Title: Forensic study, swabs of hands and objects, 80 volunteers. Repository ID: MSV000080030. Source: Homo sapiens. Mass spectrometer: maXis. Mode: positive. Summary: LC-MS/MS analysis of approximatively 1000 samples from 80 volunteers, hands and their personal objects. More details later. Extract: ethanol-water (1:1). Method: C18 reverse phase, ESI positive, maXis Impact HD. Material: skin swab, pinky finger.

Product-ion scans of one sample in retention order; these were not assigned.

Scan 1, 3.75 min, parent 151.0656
#peak_mz	INTENSITY %
124.0130	89
128.0185	75
132.0122	100
149.0608	72

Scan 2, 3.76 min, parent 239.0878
#peak_mz	INTENSITY %
131.0046	34
133.0833	29
155.1412	32
161.0951	28
196.9852	34
207.0514	39
209.0730	50
216.0429	41
220.0261	32
239.0855	100

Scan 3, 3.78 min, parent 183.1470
#peak_mz	INTENSITY %
115.9426	71
141.9622	58
151.0681	55
156.1383	97
157.1508	46
159.9680	100
160.9792	44
162.0060	92
173.0569	55
183.1471	58

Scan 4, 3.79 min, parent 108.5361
#peak_mz	INTENSITY %
79.0148	100
86.0269	36
87.0060	95
96.0060	79
96.0802	32
98.0779	15
100.0187	75
106.0452	34

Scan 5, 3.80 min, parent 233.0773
#peak_mz	INTENSITY %
110.1037	88
152.0565	85
161.0975	75
174.0098	100
176.0242	71
177.0120	87
180.0239	82
192.9519	72
197.0659	76
209.0555	87

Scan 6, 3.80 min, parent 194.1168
#peak_mz	INTENSITY %
116.0002	27
133.9721	24
135.0419	73
136.0747	46
138.9999	18
161.0596	40
169.9975	37
177.0120	24
182.1157	31
194.1140	100

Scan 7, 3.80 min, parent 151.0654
#peak_mz	INTENSITY %
93.0415	77
93.0684	61
105.9612	58
110.0099	58
117.0044	96
122.0220	100
128.0161	58
132.0040	94
133.0855	82
151.0678	96

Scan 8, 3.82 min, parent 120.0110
#peak_mz	INTENSITY %
92.0108	62
96.9971	78
106.0349	100
120.0132	66

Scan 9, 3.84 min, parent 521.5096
#peak_mz	INTENSITY %
187.0228	62
229.9155	54
236.9923	57
263.2021	58
350.1666	60
498.4952	58
499.5128	54
503.5997	58
507.5103	100
508.0062	75

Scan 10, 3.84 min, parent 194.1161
#peak_mz	INTENSITY %
117.8445	5
131.0273	69
133.9689	46
135.0419	60
136.0672	35
143.9414	49
149.0007	45
163.0386	34
191.0239	41
194.1162	100

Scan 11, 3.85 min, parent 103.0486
#peak_mz	INTENSITY %
79.0192	100
79.0360	56
80.8864	81
84.9572	52
88.0259	93
92.0224	82
97.0268	63
100.0287	73
103.0473	55

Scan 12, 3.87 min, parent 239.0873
#peak_mz	INTENSITY %
83.0895	42
91.0505	38
105.0383	30
140.9991	48
154.9900	33
179.1049	39
191.9591	49
196.9738	42
199.0690	35
239.0881	100

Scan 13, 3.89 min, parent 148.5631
#peak_mz	INTENSITY %
90.0573	77
104.0079	74
105.0546	21
106.0349	88
118.0517	91
121.0445	100
129.9758	67

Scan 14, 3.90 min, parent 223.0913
#peak_mz	INTENSITY %
136.0439	47
142.8795	33
165.1213	23
172.9885	33
198.9624	27
200.1000	41
200.1362	45
201.0230	30
223.0939	100

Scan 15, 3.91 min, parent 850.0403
#peak_mz	INTENSITY %
335.6668	42
342.9978	36
343.2188	36
389.7567	45
523.9601	36
608.8115	36
623.7642	36
753.4964	39
800.0974	47
808.0079	100

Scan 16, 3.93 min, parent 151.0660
#peak_mz	INTENSITY %
89.0566	37
98.0149	67
104.0059	47
110.0265	86
110.0432	56
116.0023	69
137.0591	100

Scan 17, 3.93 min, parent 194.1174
#peak_mz	INTENSITY %
119.0105	53
130.0144	82
133.9675	53
135.0419	58
136.0764	61
142.9723	58
169.9845	61
170.9397	67
183.0316	70
192.1079	100

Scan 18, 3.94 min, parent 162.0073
#peak_mz	INTENSITY %
101.0332	50
125.9887	41
139.9836	27
144.0037	49
144.9950	45
145.0644	33
149.9874	41
151.0703	62
160.0734	52
162.0045	100

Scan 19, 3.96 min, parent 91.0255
#peak_mz	INTENSITY %
79.0165	44
88.0239	100
88.1042	12

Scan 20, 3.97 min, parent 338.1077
#peak_mz	INTENSITY %
85.0653	78
257.0685	81
267.0732	82
281.0551	74
284.1530	78
289.1340	73
291.9906	68
305.3087	75
317.2043	75
338.1089	100

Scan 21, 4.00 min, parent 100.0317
#peak_mz	INTENSITY %
88.0234	100
92.0892	48
97.0231	65
98.0190	45
100.0308	41

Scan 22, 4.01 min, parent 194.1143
#peak_mz	INTENSITY %
93.0666	81
97.0981	79
133.9608	63
135.0444	71
149.1246	68
153.9747	62
161.0629	87
169.9822	71
175.0289	79
178.9775	100

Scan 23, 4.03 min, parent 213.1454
#peak_mz	INTENSITY %
84.9609	45
95.0484	39
123.0828	48
141.0087	55
143.9961	42
145.9974	39
162.0123	56
169.1254	44
197.9629	55
213.1432	100

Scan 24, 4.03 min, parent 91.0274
#peak_mz	INTENSITY %
79.0130	30
88.0185	100
89.4680	15

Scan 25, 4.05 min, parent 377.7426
#peak_mz	INTENSITY %
102.0862	29
123.1181	30
143.9939	34
193.1382	100
202.1057	33
227.0639	45
250.1581	31
263.9735	38
331.2170	29
332.9124	32

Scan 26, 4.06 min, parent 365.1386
#peak_mz	INTENSITY %
123.1181	78
146.9911	100
186.0509	74
265.2022	67
275.0920	96
318.1896	74
325.2100	69
326.0243	81
326.0960	70
339.2021	73

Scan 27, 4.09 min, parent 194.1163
#peak_mz	INTENSITY %
97.9933	33
111.1093	43
114.1301	44
135.0517	35
140.0353	45
154.9677	34
155.0816	38
157.0334	38
167.0633	34
194.1193	100

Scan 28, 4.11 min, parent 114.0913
#peak_mz	INTENSITY %
106.1209	16
114.0917	100

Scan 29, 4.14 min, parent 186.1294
#peak_mz	INTENSITY %
84.9590	16
99.0592	16
127.0953	32
145.1041	35
146.1019	20
155.0618	14
163.1134	100
164.1194	25
181.1220	21
186.1300	39

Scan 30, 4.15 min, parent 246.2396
#peak_mz	INTENSITY %
95.9419	12
97.9906	17
105.0343	13
204.9315	13
205.0112	14
207.0055	15
213.0756	18
228.2328	15
232.9426	16
246.2423	100

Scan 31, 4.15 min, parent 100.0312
#peak_mz	INTENSITY %
79.0926	31
82.0671	4
88.0214	98
97.0144	51
97.0306	100
98.0191	43

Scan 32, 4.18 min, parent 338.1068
#peak_mz	INTENSITY %
85.0304	83
133.0876	62
173.0538	87
177.0251	65
196.0596	100
198.1500	86
286.9376	64
291.0604	83
303.1241	83
336.2024	73

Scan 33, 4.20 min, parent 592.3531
#peak_mz	INTENSITY %
161.0016	19
179.0777	11
191.0917	11
233.1310	37
234.1405	12
268.9543	12
278.1890	100
279.1898	30
280.1942	11
574.5327	11

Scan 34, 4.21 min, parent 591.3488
#peak_mz	INTENSITY %
100.0467	30
207.1174	28
234.1338	27
278.1888	100
278.2278	34
279.1887	34
463.0613	29
509.9998	32
511.5948	31
553.3433	28

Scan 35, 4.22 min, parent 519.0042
#peak_mz	INTENSITY %
133.0582	48
250.9072	100
257.1105	55
299.2473	56
323.2202	49
325.8846	65
341.9907	50
404.9096	49
431.9679	58
481.2587	48

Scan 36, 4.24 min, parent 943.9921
#peak_mz	INTENSITY %
284.9650	30
322.1095	33
407.4896	31
416.8566	31
429.0845	35
516.8777	29
605.8734	37
737.0547	31
885.2280	33
943.9869	100

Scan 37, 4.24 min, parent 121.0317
#peak_mz	INTENSITY %
79.0166	54
84.9573	100
85.9588	68
96.9885	23
97.0303	72
101.0553	54
101.1312	40
102.9687	74
104.0087	66
112.0270	54

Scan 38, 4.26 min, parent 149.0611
#peak_mz	INTENSITY %
88.0110	21
110.0078	34
111.8860	23
136.0162	39
149.0600	100

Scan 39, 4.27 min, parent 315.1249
#peak_mz	INTENSITY %
95.0871	39
125.0534	44
130.8363	41
149.0557	100
170.0520	35
186.0563	35
227.0430	39
240.2473	39
248.0809	33
279.2321	44

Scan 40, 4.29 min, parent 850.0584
#peak_mz	INTENSITY %
181.0818	23
388.3417	24
404.9811	29
458.7333	22
462.9709	25
486.7115	25
534.9431	24
807.9977	100
809.0469	27
809.9915	33

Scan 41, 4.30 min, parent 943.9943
#peak_mz	INTENSITY %
262.1099	24
367.1709	23
379.3529	27
420.1258	30
447.4861	24
597.3548	25
680.5633	28
774.1764	27
782.9513	22
943.9961	100

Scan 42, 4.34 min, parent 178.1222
#peak_mz	INTENSITY %
119.0518	26
132.0076	34
140.9898	24
147.0634	35
162.0071	67
162.0325	25
178.1194	100

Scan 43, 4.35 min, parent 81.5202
#peak_mz	INTENSITY %
79.0148	100

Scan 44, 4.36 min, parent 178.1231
#peak_mz	INTENSITY %
98.9777	65
105.0852	12
106.9869	33
110.9690	41
112.9820	23
142.0207	43
155.9667	34
161.9970	32
178.1203	100

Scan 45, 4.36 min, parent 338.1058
#peak_mz	INTENSITY %
107.0506	71
193.1370	88
200.1307	91
203.1086	88
229.1023	98
250.8753	77
283.0049	80
291.9534	72
297.0877	77
326.2251	100

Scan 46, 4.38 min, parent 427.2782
#peak_mz	INTENSITY %
106.0635	59
140.1411	47
197.0490	57
258.1754	48
325.8946	55
335.0226	50
342.2289	48
367.2962	54
405.0327	52
427.2755	100

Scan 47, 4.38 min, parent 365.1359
#peak_mz	INTENSITY %
109.1068	47
129.0527	34
175.1443	37
177.0939	32
205.0793	36
221.1477	33
275.0752	33
275.1477	33
339.2236	42
365.1311	100

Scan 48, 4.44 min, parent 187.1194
#peak_mz	INTENSITY %
95.0154	13
97.9913	16
122.1010	22
145.1026	15
153.0042	20
163.1146	25
173.1220	15
174.0439	14
175.1339	21
187.1189	100

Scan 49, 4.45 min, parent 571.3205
#peak_mz	INTENSITY %
123.1187	67
202.1069	100
203.1000	55
337.1081	54
439.2610	51
482.1915	57
492.0941	57
531.4984	63
540.5252	65
571.3142	62

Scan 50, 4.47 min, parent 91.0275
#peak_mz	INTENSITY %
79.0184	63
88.0229	100
89.5243	28

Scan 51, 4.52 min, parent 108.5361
#peak_mz	INTENSITY %
87.0049	59
95.0288	100
97.9873	55
106.0369	92

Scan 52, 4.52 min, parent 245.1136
#peak_mz	INTENSITY %
98.9915	46
99.0429	52
102.1330	57
157.0010	45
186.9981	48
187.1177	100
198.1472	44
201.0708	44
221.0388	51
245.1112	98

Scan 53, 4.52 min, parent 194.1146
#peak_mz	INTENSITY %
74.9306	32
97.9910	29
99.9908	34
101.0651	35
133.9671	35
136.0684	26
170.9629	30
172.0720	31
173.0695	34
194.1167	100

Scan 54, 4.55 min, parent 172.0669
#peak_mz	INTENSITY %
101.0611	48
104.0099	55
129.9802	57
130.0074	48
132.0027	84
141.9566	51
149.9386	50
150.0110	100
155.1087	34
172.0667	51

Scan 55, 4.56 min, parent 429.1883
#peak_mz	INTENSITY %
133.0648	100
227.1265	23
254.9151	25
300.0380	22
308.9107	28
321.1961	29
326.0597	22
361.2334	24
382.2424	28
400.2698	24

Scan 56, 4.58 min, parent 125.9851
#peak_mz	INTENSITY %
84.9609	100

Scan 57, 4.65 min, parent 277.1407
#peak_mz	INTENSITY %
82.8922	21
156.1557	21
193.9670	26
195.9294	26
203.0834	29
207.8448	27
219.1191	33
243.0101	22
246.0378	30
277.1377	100

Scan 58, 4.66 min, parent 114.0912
#peak_mz	INTENSITY %
107.4502	11
114.0910	100

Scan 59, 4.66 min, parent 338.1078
#peak_mz	INTENSITY %
92.8864	79
143.0962	85
151.0974	99
174.1570	90
176.1565	97
202.1044	91
242.9451	79
252.1021	99
283.9895	100
321.9920	90

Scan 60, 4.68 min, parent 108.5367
#peak_mz	INTENSITY %
87.0061	68
96.0105	100
98.0131	59
99.0213	9
106.0309	63
